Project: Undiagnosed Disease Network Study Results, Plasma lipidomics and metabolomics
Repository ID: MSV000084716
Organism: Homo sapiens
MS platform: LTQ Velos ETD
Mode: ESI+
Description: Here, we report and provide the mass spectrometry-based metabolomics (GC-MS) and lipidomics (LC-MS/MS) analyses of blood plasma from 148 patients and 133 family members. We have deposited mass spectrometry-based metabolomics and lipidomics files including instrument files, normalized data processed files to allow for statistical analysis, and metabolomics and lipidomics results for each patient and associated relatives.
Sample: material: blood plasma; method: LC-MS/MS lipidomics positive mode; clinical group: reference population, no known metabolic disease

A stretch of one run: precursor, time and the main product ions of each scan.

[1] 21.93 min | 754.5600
  736.6212[412]
  735.6715[70]
  394.3030[566]
  393.3116[999]
  392.3211[658]
  363.2573[165]
  362.2763[263]
  361.2889[147]

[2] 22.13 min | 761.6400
  743.7421[185]
  186.0808[103]
  185.0924[303]
  184.0611[999]

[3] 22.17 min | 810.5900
  810.5972[468]
  751.5230[663]
  750.5693[28]
  627.5307[999]
  626.5740[27]
  605.5492[377]
  467.2536[35]
  184.0732[122]
  146.9816[692]

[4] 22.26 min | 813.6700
  795.8309[139]
  794.7568[142]
  753.6075[29]
  186.1089[46]
  185.0578[197]
  184.0549[999]

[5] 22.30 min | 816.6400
  807.5521[24]
  186.1128[103]
  185.0420[289]
  184.0915[999]

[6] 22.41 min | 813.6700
  795.7989[167]
  794.8383[111]
  753.6863[29]
  186.0342[54]
  185.0797[246]
  184.0284[999]

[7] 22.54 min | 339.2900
  321.3215[174]
  303.3510[33]
  283.3392[38]
  279.2346[28]
  265.2949[999]
  247.2725[589]
  223.2258[28]
  209.2447[31]
  195.1704[47]
  191.1674[53]
  177.2024[74]
  167.1636[41]
  163.2091[99]
  149.1848[201]
  137.1564[67]
  135.1503[266]
  121.1204[232]
  111.1500[109]
  109.1129[207]
  93.1282[58]
  81.1059[174]

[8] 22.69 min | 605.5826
  588.5464[999]
  586.6967[40]
  570.6261[575]
  569.8433[53]
  346.3810[469]
  299.2872[538]

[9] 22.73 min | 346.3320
  329.2421[30]
  328.2847[64]
  290.3029[41]
  272.3043[999]
  271.2709[113]
  254.3140[477]
  164.1942[31]
  163.1395[45]
  158.1896[56]
  150.1428[44]
  149.1122[98]
  139.1168[46]
  135.0672[181]
  123.0945[41]
  122.1184[40]
  121.1550[190]
  111.1202[71]
  98.0918[54]
  97.0826[74]
  83.1066[47]
  82.0796[31]
  81.0966[71]

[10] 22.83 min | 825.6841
  808.7485[256]
  797.1410[27]
  796.4742[55]
  783.5657[847]
  767.6110[185]
  766.6801[95]
  703.6354[101]
  685.6007[131]
  505.2261[31]
  442.3802[25]
  185.0608[130]
  184.0714[999]

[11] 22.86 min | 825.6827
  825.6894[107]
  807.7147[230]
  796.7147[27]
  795.9592[38]
  766.6186[235]
  765.6375[85]
  184.0427[999]

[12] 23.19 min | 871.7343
  863.2312[69]
  856.7769[34]
  854.6399[57]
  853.6972[241]
  836.8223[41]
  835.8434[55]
  828.8799[35]
  813.8460[109]
  812.5505[855]
  741.5179[76]
  709.8132[39]
  689.7352[148]
  688.6465[999]
  687.9182[171]
  685.6178[58]
  641.4379[39]
  638.5654[37]
  633.5847[105]
  630.8769[35]
  584.4941[35]
  573.4282[34]
  437.3694[35]

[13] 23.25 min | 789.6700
  771.7684[79]
  770.7711[170]
  186.0414[29]
  185.0430[170]
  184.0429[999]

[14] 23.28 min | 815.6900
  797.6981[269]
  186.1088[89]
  185.0574[293]
  184.0807[999]

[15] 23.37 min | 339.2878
  321.3009[95]
  283.2280[49]
  265.2747[999]
  247.2725[570]
  191.1516[52]
  181.1968[37]
  177.1604[59]
  165.1719[69]
  163.1729[123]
  153.1700[45]
  151.1785[91]
  149.1306[169]
  135.1256[233]
  125.1116[62]
  123.1120[74]
  121.1350[217]
  111.1013[96]
  109.0939[179]
  107.1458[53]
  97.1206[147]
  95.1173[234]
  81.1093[154]

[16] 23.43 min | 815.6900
  797.7809[291]
  186.0663[98]
  185.0466[262]
  184.0600[999]

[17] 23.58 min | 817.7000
  799.8516[139]
  788.7282[27]
  186.0441[105]
  185.0479[264]
  184.0617[999]

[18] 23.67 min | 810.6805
  810.6725[21]
  751.5826[42]
  750.5757[40]
  627.5884[110]
  626.5817[106]
  264.2681[70]
  262.2522[96]
  184.0730[999]
  146.9814[46]
  124.9994[31]

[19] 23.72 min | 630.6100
  630.6179[119]
  612.6072[298]
  611.5954[49]
  390.3727[41]
  283.2824[59]
  282.2792[103]
  281.2666[72]
  280.2632[218]
  266.2736[47]
  265.2715[279]
  264.2686[452]
  263.2561[327]
  262.2527[999]
  253.2720[33]
  252.2690[63]
  251.2561[34]
  250.2529[122]
  135.1168[21]
  121.1011[24]
  109.1010[23]
  95.0851[27]

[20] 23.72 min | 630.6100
  613.4135[31]
  612.6635[999]
  611.7283[768]
  600.6989[98]
  599.7234[101]
  282.3387[21]
  280.3253[35]
  266.3156[26]
  265.3116[123]
  264.3237[222]
  263.3242[148]

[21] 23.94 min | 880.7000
  821.6376[23]
  820.6932[41]
  593.6230[34]
  185.9997[34]
  185.0225[206]
  184.0637[999]

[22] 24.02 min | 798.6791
  781.4794[21]
  780.7114[999]
  739.6070[23]
  636.6352[87]
  618.6370[203]

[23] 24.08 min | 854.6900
  854.7003[277]
  836.7061[22]
  795.6405[100]
  794.6240[64]
  185.0017[44]
  184.0289[999]

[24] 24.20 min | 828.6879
  819.1988[28]
  811.7296[53]
  810.8821[93]
  809.9440[23]
  799.8567[66]
  799.2204[80]
  798.5233[265]
  769.6040[54]
  768.7148[31]
  633.7787[31]
  632.7092[22]
  184.0700[999]

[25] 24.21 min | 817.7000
  800.7896[24]
  799.7914[123]
  798.8503[161]
  186.0251[54]
  185.0085[172]
  184.1531[999]

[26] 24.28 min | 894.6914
  877.5635[29]
  836.7368[31]
  835.7273[40]
  834.6848[83]
  608.5051[79]
  590.5207[24]
  526.3939[54]
  184.0205[999]

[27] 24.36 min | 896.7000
  879.8670[29]
  878.8408[85]
  877.9548[46]
  838.7786[999]
  837.7477[222]
  836.7547[141]
  835.8008[29]
  820.8361[58]
  634.6380[42]
  502.4525[24]
  185.0251[70]
  184.0447[991]

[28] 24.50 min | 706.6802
  706.6789[999]
  689.7082[80]
  688.6750[141]
  687.8085[32]
  671.7417[31]
  670.8876[14]
  648.6903[216]
  647.7584[19]
  646.6485[23]
  630.7271[105]
  629.9392[17]
  619.4583[18]
  581.4165[15]
  580.4221[205]
  579.4304[113]
  489.4341[16]
  467.5104[34]
  454.3225[15]
  453.1759[21]
  439.4161[127]
  411.4379[14]
  338.3262[14]

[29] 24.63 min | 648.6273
  631.6266[25]
  630.7111[999]
  612.6979[28]
  592.4889[50]
  588.5052[23]
  442.3949[99]
  441.3683[64]

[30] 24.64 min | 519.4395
  519.4469[999]
  501.3629[29]
  463.3503[10]
  459.1984[13]
  445.3779[28]
  335.1558[11]
  319.2675[202]
  301.3489[19]
  263.2058[118]
  257.1758[54]
  245.2274[49]
  189.2417[12]
  183.1279[58]
  177.1289[13]
  175.1802[13]
  163.1377[24]
  161.0903[15]
  149.1361[20]
  147.0766[11]
  135.1395[17]
  123.0569[14]
  121.1025[15]

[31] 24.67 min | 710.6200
  693.6890[174]
  692.7109[96]
  680.6521[24]
  675.7095[57]
  549.5754[36]
  548.5154[27]
  522.1054[27]
  521.4908[619]
  520.5156[540]
  519.5599[149]
  493.4728[628]
  492.5024[643]
  491.4995[201]
  465.4643[38]
  464.4849[28]
  441.5215[29]
  440.4816[33]
  413.3921[580]
  412.4103[999]
  411.4244[517]
  264.2243[34]
  263.2323[36]

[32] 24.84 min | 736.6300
  736.6342[62]
  719.6302[999]
  718.7347[219]
  701.6329[389]
  700.6794[51]
  547.4703[30]
  546.4624[20]
  520.1683[26]
  519.4356[779]
  518.4828[665]
  517.5276[191]
  491.4122[26]
  490.3824[22]
  441.3834[363]
  440.4022[478]
  439.4156[223]
  318.3221[22]
  262.2225[45]
  261.2132[52]

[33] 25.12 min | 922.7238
  905.8985[290]
  904.9891[439]
  904.1359[288]
  886.9906[121]
  864.6931[138]
  863.6653[601]
  862.6979[999]
  861.8484[173]
  837.6205[416]
  739.7159[147]
  738.6973[149]
  649.6033[183]
  641.5984[172]
  639.5522[232]
  636.5773[647]
  618.5584[123]
  526.3239[348]
  371.1429[122]
  369.1993[167]
  295.1562[126]
  281.0252[109]
  221.1098[125]

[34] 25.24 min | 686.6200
  497.4592[80]
  496.4893[70]
  495.4433[21]
  469.4251[999]
  468.4573[854]
  467.4965[289]
  441.3845[463]
  440.4118[461]
  439.4243[181]
  413.3781[39]
  412.3905[45]
  411.3927[23]

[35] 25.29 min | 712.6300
  695.6984[243]
  694.7801[751]
  694.1585[49]
  676.7607[59]
  523.5391[363]
  522.5253[473]
  521.5435[150]
  495.4880[722]
  494.4950[999]
  493.4952[349]
  468.4996[75]
  467.4805[74]
  466.4662[88]
  441.4214[182]
  440.4367[368]
  439.4130[172]
  413.4001[288]
  412.3850[590]
  411.4075[311]
  344.2959[87]
  343.2673[343]
  325.2244[73]

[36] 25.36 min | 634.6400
  634.6407[52]
  616.6357[124]
  369.3909[31]
  368.3881[62]
  284.2841[66]
  283.2821[232]
  282.2787[185]
  266.2738[274]
  265.2713[999]
  264.2681[770]
  254.2752[32]
  253.2716[129]
  252.2683[104]

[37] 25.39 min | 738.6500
  721.7095[117]
  703.7314[43]
  549.6671[29]
  521.5080[999]
  520.5281[731]
  519.5406[193]
  493.4821[25]
  492.4964[27]
  441.4464[529]
  440.4597[645]
  439.4407[273]
  263.3267[25]

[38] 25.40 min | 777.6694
  760.6564[621]
  759.6137[999]
  758.6489[859]
  742.7927[200]
  741.4496[144]
  731.5703[157]
  729.5175[115]
  719.6967[205]
  717.7173[897]
  716.8622[295]
  703.5953[129]
  689.6236[206]
  686.7171[115]
  653.7596[261]
  652.7278[206]
  647.5221[133]
  629.4960[120]
  566.4474[139]
  551.5732[229]
  521.9872[126]
  493.4245[186]
  432.4626[129]

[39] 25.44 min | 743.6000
  570.5650[51]
  543.4943[119]
  542.5150[999]
  541.5524[365]
  520.5485[87]
  514.4783[55]
  462.4747[404]
  461.4932[237]
  440.4882[39]

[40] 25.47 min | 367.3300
  311.3250[348]
  287.3374[213]
  283.2989[248]
  273.2556[234]
  271.2777[209]
  255.2434[633]
  247.2700[319]
  241.2392[814]
  233.2427[210]
  227.2124[403]
  219.2535[683]
  213.1817[309]
  201.1800[345]
  199.2103[263]
  187.1959[326]
  173.1732[501]
  161.1459[272]
  159.1573[999]
  147.1517[881]
  145.1513[994]
  133.1405[646]
  131.0984[214]

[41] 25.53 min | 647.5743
  629.7167[999]
  628.7715[521]
  617.7062[143]
  616.6885[74]
  535.4868[55]
  453.4021[56]
  439.3740[99]
  427.3864[52]
  413.3761[46]
  387.3708[55]
  385.3137[75]
  371.3205[82]
  369.4052[82]
  368.4550[45]
  367.3031[84]
  359.2871[149]
  345.3391[46]
  341.3879[54]
  319.3409[55]
  296.3103[55]
  279.2857[441]
  278.3296[664]

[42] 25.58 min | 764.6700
  747.7347[999]
  746.9054[138]
  729.7102[353]
  728.8435[28]
  603.6498[35]
  575.6097[34]
  547.4790[448]
  546.5172[288]
  545.5331[79]
  521.5752[36]
  520.4941[37]
  519.5042[370]
  518.5068[318]
  517.4689[85]
  469.4509[373]
  468.4812[379]
  467.4769[213]
  466.4445[54]
  465.4862[37]
  440.4853[27]
  262.1922[33]
  261.2234[34]

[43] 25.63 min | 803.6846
  786.7791[313]
  785.7952[999]
  784.8431[515]
  768.7101[110]
  767.7868[115]
  759.6380[102]
  745.4745[267]
  744.5231[116]
  743.5256[590]
  729.5841[108]
  718.7275[146]
  715.6417[131]
  673.5914[222]
  671.6943[100]
  615.4781[112]
  575.5797[113]
  549.5777[99]
  501.3649[113]
  481.5721[174]
  413.3231[405]
  369.3084[139]
  184.1550[113]

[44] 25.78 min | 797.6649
  779.6978[373]
  727.6147[23]
  713.5934[39]
  699.6119[47]
  685.6076[44]
  671.5765[28]
  615.5134[30]
  613.5358[58]
  599.5153[28]
  597.5063[999]
  579.4856[44]
  561.5665[24]
  557.4537[26]
  541.5001[60]
  523.4662[99]
  521.4744[51]
  519.4710[50]
  517.4785[30]
  515.4138[22]
  505.5576[21]
  257.1880[36]

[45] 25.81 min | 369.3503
  369.3460[999]
  313.2323[92]
  287.2748[258]
  285.2628[75]
  273.2410[205]
  259.2497[271]
  257.2308[288]
  247.2243[110]
  245.1894[77]
  243.2217[421]
  233.1798[293]
  229.1645[144]
  219.1878[138]
  217.1811[105]
  215.1968[174]
  205.2036[102]
  203.1688[254]
  189.1507[217]
  175.1531[192]
  161.1457[291]
  149.1571[184]
  147.1357[200]

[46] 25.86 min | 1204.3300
  1187.3538[259]
  1186.6398[117]
  1185.6965[190]
  505.0919[385]
  504.1064[282]
  503.1075[553]
  431.1320[531]
  430.0837[488]
  429.0654[999]
  359.0181[108]
  357.0690[289]
  356.0682[293]
  355.0555[892]
  343.0977[104]
  341.9991[112]
  341.0666[299]
  325.0776[118]
  299.0628[99]
  283.1223[170]
  282.0645[139]
  281.0228[401]
  267.0287[126]

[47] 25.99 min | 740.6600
  723.7140[229]
  722.8330[156]
  551.5523[47]
  550.5863[24]
  524.2652[26]
  523.5305[999]
  522.5646[727]
  521.5488[212]
  495.4847[85]
  494.4809[61]
  469.5418[47]
  468.4765[50]
  441.4207[486]
  440.4321[586]
  439.4358[238]

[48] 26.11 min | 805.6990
  788.7595[805]
  787.7795[999]
  787.0021[575]
  769.6771[268]
  759.7157[188]
  747.6553[257]
  746.6426[616]
  745.6145[531]
  605.5529[238]
  603.6417[201]
  602.5735[188]
  601.6506[248]
  577.4762[223]
  547.4639[208]
  525.0144[204]
  522.6731[218]
  521.6817[249]
  520.9331[287]
  509.5982[233]
  507.5659[297]
  483.5701[276]
  467.4244[225]

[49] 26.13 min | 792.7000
  775.7852[999]
  774.7880[391]
  757.7983[121]
  756.8299[50]
  603.5974[405]
  602.6024[346]
  601.5882[68]
  575.5612[449]
  574.5676[462]
  573.5759[128]
  549.5800[34]
  548.5459[41]
  547.5363[67]
  546.5723[53]
  521.5370[269]
  520.5179[330]
  519.5342[123]
  495.4786[478]
  494.4822[725]
  493.4814[463]
  492.4781[305]
  491.4308[127]

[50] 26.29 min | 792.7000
  792.6957[69]
  775.7267[999]
  774.7038[323]
  757.7336[333]
  756.7526[80]
  575.5345[355]
  574.5502[247]
  573.5373[57]
  549.5914[47]
  547.4818[191]
  546.5084[191]
  545.5634[61]
  521.5484[42]
  520.4576[42]
  519.4481[231]
  518.4639[238]
  517.4279[94]
  497.4934[354]
  496.5002[477]
  495.4871[271]
  494.4969[87]
  493.4752[76]

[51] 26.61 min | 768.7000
  751.6913[226]
  750.7350[244]
  579.6028[33]
  578.5512[40]
  551.5040[544]
  550.5269[717]
  549.5431[226]
  523.4579[464]
  522.4852[731]
  521.5022[257]
  497.4103[72]
  496.4612[117]
  495.4578[104]
  494.4381[100]
  493.4649[42]
  469.4048[499]
  468.4473[999]
  467.5063[524]

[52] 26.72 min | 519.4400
  519.4325[999]
  463.3584[11]
  445.3998[31]
  335.2604[11]
  319.2771[219]
  301.2691[19]
  263.2238[122]
  257.2336[64]
  245.2553[48]
  189.1590[12]
  183.1854[63]
  177.1941[14]
  175.1472[20]
  163.1562[24]
  161.1610[16]
  149.1347[21]
  147.0926[13]
  135.1007[18]
  133.0931[10]
  123.0901[15]
  121.0717[19]
  109.1001[16]

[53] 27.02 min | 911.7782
  873.4294[657]
  839.0035[584]
  664.1725[562]
  573.4695[905]
  573.0414[560]
  555.4481[860]
  506.8611[536]
  500.5808[590]
  469.5639[623]
  294.0147[561]
  283.3329[602]
  217.0669[511]
  215.9081[493]
  178.0799[563]
  134.0115[542]
  115.9957[480]
  114.0439[517]
  109.1009[771]
  95.0853[999]

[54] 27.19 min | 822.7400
  805.7665[434]
  605.5947[519]
  604.6411[312]
  603.6249[70]
  579.6128[23]
  578.6410[20]
  577.5664[205]
  576.5720[152]
  575.5895[42]
  551.5468[263]
  550.5458[216]
  549.5626[156]
  548.5371[90]
  547.5781[26]
  523.5009[951]
  522.5314[999]
  521.5613[325]

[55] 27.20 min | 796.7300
  796.7231[34]
  779.7634[193]
  778.7403[144]
  579.5645[402]
  578.5830[469]
  577.5703[132]
  551.5305[296]
  550.5455[366]
  549.5104[119]
  525.5046[57]
  524.5121[101]
  523.4868[390]
  522.5090[487]
  521.5266[200]
  497.4760[593]
  496.5025[999]
  495.5215[428]

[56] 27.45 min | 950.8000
  933.8691[481]
  932.8657[369]
  915.9196[30]
  914.8492[26]
  653.5945[37]
  652.6119[23]
  651.5804[141]
  650.5889[213]
  649.5918[87]
  629.6116[23]
  628.6026[40]
  627.5891[34]
  626.6265[25]
  605.5583[437]
  604.6106[999]
  603.6748[560]
  602.6374[171]
  601.6635[96]
  340.4014[23]
  339.3192[26]
  312.2514[28]
  311.2305[37]

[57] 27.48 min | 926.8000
  909.8443[999]
  908.8594[316]
  891.8384[70]
  890.8090[20]
  671.5704[75]
  654.6367[24]
  645.6027[42]
  629.5782[84]
  628.5741[78]
  627.5724[152]
  626.6010[154]
  625.6106[53]
  604.6260[22]
  603.5623[91]
  602.5643[100]
  601.5583[55]
  599.5716[76]
  580.5979[35]
  579.5657[46]
  578.5745[23]
  577.5621[35]
  576.5338[36]

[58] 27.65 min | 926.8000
  909.9127[999]
  908.9202[472]
  891.9917[61]
  653.6732[79]
  652.6782[77]
  651.7231[29]
  628.6207[36]
  627.6079[228]
  626.6335[305]
  625.6584[104]
  605.6353[592]
  604.6544[937]
  603.6700[371]
  602.6798[70]
  579.6080[47]
  578.6118[78]
  577.6051[55]
  576.6591[28]
  340.3362[31]
  339.3336[31]
  288.2910[29]
  287.2707[42]

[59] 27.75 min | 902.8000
  885.8863[711]
  884.9186[312]
  867.9120[79]
  866.9155[31]
  605.5770[269]
  604.6008[359]
  603.6107[802]
  602.6716[999]
  601.6847[349]

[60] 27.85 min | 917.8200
  733.1813[680]
  647.4952[802]
  635.5046[999]
  616.2429[705]
  602.9894[575]
  588.2892[619]
  295.0046[658]
  265.2622[631]
  216.8179[660]
  102.0572[543]

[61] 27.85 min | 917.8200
  917.8284[999]
  900.8075[15]
  899.7371[48]
  881.5835[12]
  857.7219[15]
  691.7670[21]
  661.2881[30]
  657.6162[11]
  647.5289[29]
  635.6507[43]
  617.7651[11]
  614.6195[11]
  613.4913[47]
  595.4186[10]
  591.7614[14]
  587.2610[11]
  579.6657[33]
  563.5364[11]
  561.6031[11]
  383.1005[14]
  327.2784[11]
  289.1850[13]

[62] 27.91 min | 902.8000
  885.8802[999]
  884.8967[206]
  867.8735[110]
  866.9227[21]
  629.6104[121]
  628.6066[110]
  627.5875[32]
  605.5900[231]
  604.6044[239]
  603.5863[452]
  602.6187[415]
  601.6628[223]
  600.6021[87]
  599.5505[23]
  579.5729[88]
  578.6069[108]
  577.5864[60]

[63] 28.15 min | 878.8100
  861.8900[135]
  860.9566[137]
  605.5640[300]
  604.6674[557]
  603.7624[199]
  579.5715[352]
  578.7808[999]
  577.9568[526]
